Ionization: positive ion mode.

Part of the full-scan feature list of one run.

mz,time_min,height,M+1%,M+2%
510.498,15.31,2.5e1,-,-
156.994,15.31,2.2e1,-,-
549.529,15.31,1.5e1,-,-
224.987,15.31,1.2e1,-,-
179.994,15.31,8.1e0,-,-
592.582,15.32,2.8e1,-,-
507.455,15.32,1.0e1,-,-
680.697,15.32,9.0e0,-,-
402.832,15.32,8.1e0,-,-
113.516,15.33,1.6e1,-,-
313.269,15.34,1.7e1,-,-
623.620,15.34,1.7e1,-,-
698.654,15.34,9.3e0,-,-
536.514,15.35,3.6e1,-,-
552.545,15.35,3.2e1,-,-
540.540,15.35,2.6e1,-,-
101.966,15.35,1.3e1,-,-
109.522,15.35,1.3e1,-,-
185.992,15.36,1.4e1,-,-
586.521,15.36,1.4e1,-,-
551.528,15.36,1.3e1,-,-
620.619,15.37,2.4e1,-,-
523.505,15.37,2.3e1,-,-
163.992,15.37,1.7e1,-,-
563.524,15.37,1.2e1,-,-
149.028,15.37,1.1e1,-,-
282.919,15.37,1.1e1,-,-
566.571,15.38,3.1e1,-,-
338.349,15.38,2.9e1,-,-
551.539,15.38,1.8e1,-,-
528.546,15.38,1.1e1,-,-
927.247,15.39,3.0e1,-,-
564.538,15.39,2.8e1,-,-
570.477,15.39,1.8e1,-,-
110.522,15.39,1.3e1,-,-
608.611,15.40,2.7e1,-,-
114.018,15.40,2.3e1,-,-
142.997,15.41,3.4e1,-,-
648.665,15.41,2.2e1,-,-
928.237,15.41,1.5e1,-,-
158.964,15.42,2.8e1,-,-
578.565,15.42,2.8e1,-,-
507.284,15.42,1.9e1,-,-
453.784,15.42,3.8e1,-,-
538.542,15.42,3.7e1,-,-
146.982,15.42,3.0e1,-,-
224.992,15.42,1.6e1,-,-
580.587,15.43,2.7e1,-,-
590.560,15.43,2.6e1,-,-
183.967,15.43,2.3e1,-,-
577.554,15.43,1.6e1,-,-
102.507,15.43,1.4e1,-,-
313.274,15.43,1.4e1,-,-
653.572,15.43,8.1e0,-,-
522.500,15.44,2.6e1,-,-
497.483,15.44,1.1e1,-,-
659.618,15.44,9.1e0,-,-
634.619,15.45,2.3e1,-,-
650.654,15.45,2.1e1,-,-
622.621,15.46,2.4e1,-,-
604.577,15.46,2.2e1,-,-
537.524,15.46,1.9e1,-,-
110.519,15.46,1.5e1,-,-
548.519,15.47,3.0e1,-,-
510.510,15.47,2.7e1,-,-
630.591,15.47,1.7e1,-,-
595.608,15.47,1.2e1,-,-
185.987,15.47,1.2e1,-,-
637.303,15.47,1.1e1,-,-
610.625,15.48,2.4e1,-,-
518.482,15.48,1.9e1,-,-
113.520,15.48,1.2e1,-,-
576.552,15.48,3.0e1,-,-
656.591,15.48,1.6e1,-,-
258.903,15.48,1.6e1,-,-
646.631,15.48,1.6e1,-,-
618.573,15.48,1.4e1,-,-
413.258,15.48,1.3e1,-,-
137.964,15.48,1.2e1,-,-
589.558,15.48,1.1e1,-,-
142.991,15.49,3.3e1,-,-
563.533,15.49,1.8e1,-,-
660.654,15.49,1.7e1,-,-
246.872,15.49,1.3e1,-,-
138.978,15.50,3.5e1,-,-
596.617,15.50,2.7e1,-,-
113.517,15.50,1.7e1,-,-
287.904,15.50,1.2e1,-,-
241.888,15.51,3.9e1,-,-
588.546,15.51,2.8e1,-,-
541.551,15.51,1.6e1,-,-
513.524,15.51,1.2e1,-,-
522.510,15.52,3.5e1,-,-
574.528,15.52,2.2e1,-,-
586.528,15.52,2.1e1,-,-
224.992,15.53,1.4e1,-,-
631.596,15.53,8.3e0,-,-
504.458,15.53,8.1e0,-,-
538.535,15.53,3.5e1,-,-
548.519,15.53,3.3e1,-,-
